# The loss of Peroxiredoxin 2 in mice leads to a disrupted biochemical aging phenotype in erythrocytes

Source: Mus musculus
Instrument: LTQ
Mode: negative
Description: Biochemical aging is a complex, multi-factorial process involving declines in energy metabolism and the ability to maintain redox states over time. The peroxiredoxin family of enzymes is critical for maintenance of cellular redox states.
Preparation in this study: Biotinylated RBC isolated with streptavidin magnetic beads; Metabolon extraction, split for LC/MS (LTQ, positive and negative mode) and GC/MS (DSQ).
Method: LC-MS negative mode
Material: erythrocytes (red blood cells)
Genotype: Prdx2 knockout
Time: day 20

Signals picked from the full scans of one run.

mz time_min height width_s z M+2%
407.8 4.18 1.6e3 6 - -
408.6 4.18 1.6e3 3 - -
493.1 4.18 1.5e3 4 - -
361.2 4.18 1.5e3 5 - -
335.3 4.18 1.4e3 6 - -
448.5 4.18 1.4e3 5 - -
560.5 4.18 1.3e3 6 - -
488.4 4.19 1.6e3 3 - -
466.8 4.19 1.5e3 4 - -
586.3 4.19 1.4e3 6 - -
444.7 4.19 1.3e3 3 - -
330.2 4.19 2.9e3 5 - -
502.5 4.19 2.5e3 4 - -
439.1 4.19 1.3e3 6 - -
440.1 4.20 3.3e3 6 - -
388.4 4.20 2.3e3 2 - -
442.6 4.20 2.2e3 8 - -
247.0 4.20 2.1e3 2 - -
514.1 4.20 1.7e3 8 - -
409.3 4.20 1.4e3 4 - -
625.5 4.20 1.3e3 6 - -
237.2 4.21 3.6e3 3 - -
370.7 4.21 2.3e3 9 - -
486.1 4.21 1.5e3 3 - -
502.2 4.22 4.0e3 4 - -
339.2 4.22 2.4e3 9 - -
403.3 4.22 1.8e3 2 - -
518.2 4.22 1.7e3 2 - -
555.4 4.22 1.7e3 2 - -
546.3 4.22 1.6e3 9 - -
495.9 4.22 1.6e3 4 - -
486.8 4.22 1.5e3 3 - -
454.6 4.22 1.3e3 6 - -
206.7 4.22 3.5e3 4 - -
286.6 4.22 3.0e3 14 - -
519.5 4.22 2.1e3 4 - -
275.2 4.22 1.7e3 5 - -
424.6 4.22 1.4e3 10 - -
501.7 4.23 2.8e3 5 - -
324.8 4.23 1.7e3 5 - -
520.1 4.23 1.7e3 4 - -
441.5 4.23 1.6e3 8 - -
367.3 4.23 1.6e3 2 - -
622.8 4.23 1.5e3 5 - -
673.4 4.23 1.3e3 3 - -
272.6 4.24 3.1e3 8 - -
174.3 4.24 2.7e3 6 - -
326.7 4.24 2.6e3 12 - -
461.2 4.24 2.1e3 4 - -
308.7 4.24 1.7e3 6 - -
547.2 4.24 1.6e3 5 1 -
475.8 4.24 1.6e3 11 - -
416.6 4.24 1.6e3 4 - -
410.9 4.24 1.3e3 6 - -
434.4 4.25 2.1e3 5 - -
518.5 4.25 1.6e3 8 - -
611.2 4.25 1.5e3 4 - -
389.7 4.25 1.4e3 2 - -
590.3 4.25 1.4e3 4 - -
484.7 4.25 3.0e3 7 - -
392.6 4.25 2.3e3 4 - -
439.7 4.25 2.1e3 3 - -
386.8 4.25 1.9e3 9 - -
429.7 4.25 1.9e3 4 - -
377.0 4.25 1.7e3 5 - -
477.7 4.25 1.6e3 5 - -
381.4 4.25 1.6e3 13 - -
523.6 4.25 1.5e3 7 - -
426.8 4.25 1.4e3 8 - -
599.7 4.25 1.4e3 6 - -
432.5 4.26 2.7e3 4 - -
370.4 4.26 2.0e3 6 - -
462.7 4.26 1.8e3 9 - -
632.5 4.26 1.4e3 7 - -
657.9 4.26 1.4e3 4 - -
408.8 4.26 1.4e3 9 - -
480.6 4.26 1.4e3 7 - -
570.5 4.26 1.4e3 6 - -
368.5 4.26 1.3e3 11 - -
454.7 4.27 2.6e3 3 - -
396.0 4.27 2.3e3 4 - -
474.6 4.27 1.9e3 5 - -
325.6 4.27 1.9e3 8 - -
477.1 4.27 1.8e3 6 - -
558.1 4.27 1.5e3 1 - -
423.5 4.27 1.3e3 8 - -
350.7 4.28 2.3e3 17 - -
343.1 4.28 2.1e3 6 - -
353.2 4.28 2.0e3 3 - -
465.0 4.28 1.6e3 12 - -
419.4 4.28 1.6e3 2 - -
357.5 4.28 1.6e3 5 - -
336.7 4.28 1.5e3 10 - -
539.9 4.28 1.5e3 4 - -
504.6 4.28 1.4e3 8 - -
642.7 4.28 1.3e3 2 - -
328.4 4.28 2.5e3 10 - -
506.7 4.28 2.1e3 4 - -
394.8 4.28 2.1e3 8 - -
413.9 4.28 1.6e3 6 - -
